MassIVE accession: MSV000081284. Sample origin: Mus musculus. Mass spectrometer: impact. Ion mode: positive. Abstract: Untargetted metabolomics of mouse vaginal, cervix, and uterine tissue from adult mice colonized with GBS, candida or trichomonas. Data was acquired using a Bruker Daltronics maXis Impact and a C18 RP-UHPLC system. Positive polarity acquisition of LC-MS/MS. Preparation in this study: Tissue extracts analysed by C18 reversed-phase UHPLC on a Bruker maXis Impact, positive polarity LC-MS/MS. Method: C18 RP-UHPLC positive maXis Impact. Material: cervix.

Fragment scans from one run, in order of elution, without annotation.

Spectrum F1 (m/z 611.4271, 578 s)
611.4283: 100.0 | 184.0724: 20.2 | 608.4703: 7.4 | 283.2632: 5.8 | 255.2293: 4.8 |
609.4797: 3.2 | 104.1081: 3.1 | 185.0760: 2.8 | 472.3065: 2.0

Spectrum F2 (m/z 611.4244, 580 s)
611.4251: 100.0 | 184.0728: 12.4 | 104.1070: 4.7 | 608.4686: 4.3 | 283.2666: 4.2 |
609.4709: 3.8 | 255.2345: 3.1 | 282.2783: 2.0

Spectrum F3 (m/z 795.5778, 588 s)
184.0723: 100.0 | 146.9817: 46.9 | 782.5698: 30.3 | 749.5056: 14.1 | 625.5234: 12.9 |
783.5759: 12.6 | 733.5089: 10.9 | 599.5031: 9.4 | 723.4924: 9.1 | 750.5175: 8.9 |
780.5552: 8.3 | 792.5795: 8.3 | 86.0980: 7.7 | 653.5493: 7.3 | 577.5182: 6.9 |
734.5165: 6.8 | 164.0076: 6.2 | 626.5150: 5.8 | 587.5438: 5.5 | 755.4977: 5.4 |
651.5255: 5.4 | 793.5948: 5.3 | 185.0757: 5.3 | 654.5568: 4.8 | 597.4917: 4.6 |
721.4801: 4.2

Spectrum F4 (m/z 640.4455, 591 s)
640.4453: 100.0 | 283.2620: 10.0 | 311.2962: 5.7 | 638.7625: 3.1 | 284.2645: 2.8 |
255.2323: 2.4

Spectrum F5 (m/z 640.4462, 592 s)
640.4466: 100.0 | 283.2612: 12.0 | 255.2349: 3.7 | 311.2930: 2.7 | 129.9870: 1.6 |
284.2651: 1.6 | 145.1020: 1.3

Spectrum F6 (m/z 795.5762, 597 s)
184.0733: 100.0 | 146.9814: 62.2 | 782.5649: 33.6 | 749.5161: 18.0 | 625.5173: 13.0 |
792.5786: 12.8 | 86.0968: 12.7 | 750.5143: 11.6 | 653.5518: 11.6 | 783.5724: 11.4 |
724.4980: 11.1 | 723.4986: 10.5 | 780.5557: 10.2 | 793.5936: 9.9 | 734.5233: 9.2 |
599.4969: 8.9 | 577.5224: 8.6 | 733.5146: 6.8 | 781.5557: 6.8 | 609.5250: 6.7 |
164.0102: 6.7 | 600.5025: 6.6 | 604.5273: 6.5 | 721.4781: 6.3 | 626.5151: 6.2 |
164.9911: 6.0 | 603.5403: 5.8 | 784.5615: 5.5

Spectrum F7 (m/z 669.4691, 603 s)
669.4685: 100.0 | 283.2627: 9.5 | 311.2911: 7.3 | 226.9518: 3.7 | 158.9628: 3.1 |
667.4468: 2.4 | 173.1527: 2.3 | 264.2725: 2.1

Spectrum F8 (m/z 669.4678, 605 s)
669.4680: 100.0 | 311.2940: 4.7 | 283.2609: 4.4 | 226.9502: 3.6 | 284.2659: 1.7 |
158.9624: 1.6 | 264.2676: 1.4 | 231.1984: 1.3 | 173.1519: 1.3

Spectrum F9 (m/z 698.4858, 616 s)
698.4904: 100.0 | 226.9512: 9.6 | 148.9958: 5.8 | 311.2932: 3.4 | 492.3086: 3.3 |
571.4682: 2.8

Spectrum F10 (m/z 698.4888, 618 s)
698.4888: 100.0 | 226.9487: 6.5 | 149.0001: 3.4 | 571.4731: 2.9 | 311.2896: 1.9

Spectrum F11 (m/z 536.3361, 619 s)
536.3358: 100.0 | 262.2533: 36.6 | 263.2552: 9.6 | 169.9863: 8.5 | 250.2510: 5.8 |
282.2780: 5.7 | 264.2682: 4.9 | 280.2621: 4.9 | 265.9617: 4.2 | 197.9789: 3.9 |
533.3934: 3.8 | 129.9875: 3.7 | 533.3610: 3.3 | 534.3420: 3.2

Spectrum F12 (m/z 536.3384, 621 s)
536.3350: 100.0 | 262.2545: 14.9 | 169.9850: 6.0 | 129.9876: 4.9 | 264.2661: 4.0 |
263.2578: 3.3 | 534.5588: 3.0 | 282.2777: 2.7

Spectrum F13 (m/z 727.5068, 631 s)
727.5106: 100.0 | 724.5011: 6.8 | 148.9995: 5.5 | 598.4888: 3.9 | 685.4430: 3.4 |
226.9517: 2.8

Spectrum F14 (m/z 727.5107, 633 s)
727.5095: 100.0 | 226.9512: 5.8 | 148.9971: 4.7 | 216.9229: 2.9 | 685.4409: 2.8 |
158.9637: 2.7 | 724.6864: 2.4 | 724.4967: 2.4 | 725.5137: 2.3 | 265.9643: 2.3

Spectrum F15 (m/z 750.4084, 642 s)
709.3801: 100.0 | 711.3824: 47.9 | 710.3856: 42.7 | 712.3839: 14.5 | 361.2744: 5.4 |
226.9501: 4.6

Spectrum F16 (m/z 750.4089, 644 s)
709.3821: 100.0 | 711.3809: 50.4 | 710.3855: 42.4 | 712.3826: 16.8 | 226.9520: 4.2

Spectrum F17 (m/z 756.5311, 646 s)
712.3832: 100.0 | 756.5323: 95.0 | 184.0720: 46.2 | 711.3837: 22.1 | 713.3857: 19.8 |
226.9510: 13.8 | 146.9807: 10.0 | 714.3871: 8.4 | 216.9183: 6.8 | 697.4845: 4.7

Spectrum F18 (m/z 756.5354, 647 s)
756.5304: 100.0 | 712.3824: 84.3 | 184.0736: 40.0 | 713.3834: 25.6 | 226.9511: 16.5 |
711.3815: 15.8 | 216.9202: 6.5 | 753.4180: 4.5 | 146.9824: 4.2 | 551.5056: 4.1 |
714.3891: 4.1 | 352.8978: 3.7

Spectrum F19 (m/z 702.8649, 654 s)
226.9514: 100.0 | 158.9641: 17.0 | 362.9233: 10.8 | 90.9783: 10.5 | 265.9607: 9.3 |
430.9104: 6.5 | 129.9870: 5.8 | 227.9567: 5.5 | 575.5093: 4.4

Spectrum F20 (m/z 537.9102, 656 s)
264.2676: 100.0 | 536.3362: 28.9 | 129.9885: 26.4 | 265.2710: 20.9 | 252.2690: 15.6 |
282.2802: 15.6 | 265.9610: 13.9 | 197.9742: 8.1 | 158.9651: 6.5 | 226.9505: 5.2 |
520.5143: 4.9 | 534.5565: 4.6

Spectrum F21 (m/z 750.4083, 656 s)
709.3816: 100.0 | 710.3857: 54.5 | 711.3783: 48.3 | 385.2734: 33.5 | 712.3856: 16.1 |
226.9507: 12.5 | 361.2763: 9.3 | 364.2638: 7.8 | 386.2764: 7.2 | 148.9970: 7.1 |
216.9187: 7.1 | 747.4836: 6.7 | 184.0724: 6.1 | 726.8435: 5.4 | 607.5170: 5.2 |
746.5220: 5.2 | 747.0217: 4.5 | 709.2647: 4.4 | 279.2646: 4.0

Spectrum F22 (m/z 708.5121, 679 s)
607.3937: 100.0 | 551.3271: 84.0 | 663.4530: 81.2 | 495.2688: 61.3 | 664.4581: 45.8 |
608.3961: 37.9 | 552.3333: 37.2 | 496.2694: 18.3 | 553.3386: 10.4 | 265.9613: 10.1 |
665.4592: 9.1 | 226.9515: 8.9 | 439.1992: 7.9 | 609.3973: 6.4 | 663.3759: 5.0 |
664.3954: 4.3 | 495.2114: 4.0

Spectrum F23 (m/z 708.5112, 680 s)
663.4541: 100.0 | 607.3941: 93.9 | 551.3271: 78.6 | 495.2670: 60.9 | 664.4602: 48.9 |
608.3936: 41.7 | 552.3334: 26.2 | 496.2679: 22.4 | 226.9502: 12.5 | 265.9627: 11.5 |
439.2042: 10.5 | 665.4675: 8.8 | 609.4000: 8.4 | 553.3332: 8.2 | 705.5139: 4.7 |
158.9639: 4.1

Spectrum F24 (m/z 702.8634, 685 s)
226.9511: 100.0 | 158.9631: 24.3 | 362.9239: 11.5 | 90.9790: 7.2 | 265.9572: 5.8 |
430.9141: 5.3 | 294.9358: 5.1

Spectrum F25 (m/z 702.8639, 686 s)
226.9512: 100.0 | 158.9635: 26.0 | 362.9241: 11.0 | 90.9777: 8.9 | 265.9637: 7.8 |
294.9363: 5.7 | 430.9149: 5.4 | 339.2866: 4.5

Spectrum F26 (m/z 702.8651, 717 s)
226.9506: 100.0 | 158.9643: 22.2 | 362.9252: 13.5 | 90.9778: 8.7 | 294.9366: 7.1 |
430.9119: 5.4 | 339.2894: 5.0

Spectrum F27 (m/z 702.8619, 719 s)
226.9506: 100.0 | 158.9639: 20.1 | 362.9265: 9.6 | 90.9773: 6.7 | 294.9372: 5.6 |
339.2896: 4.9 | 430.9125: 4.6 | 265.9616: 4.0

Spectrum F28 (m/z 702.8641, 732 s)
226.9506: 100.0 | 158.9635: 24.7 | 362.9251: 19.5 | 90.9779: 9.3 | 430.9142: 8.6 |
294.9368: 6.1 | 227.9525: 4.6

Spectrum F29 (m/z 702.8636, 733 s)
226.9512: 100.0 | 158.9653: 18.6 | 362.9250: 17.7 | 430.9153: 9.3 | 184.0727: 6.9 |
339.2892: 6.5 | 90.9769: 5.6
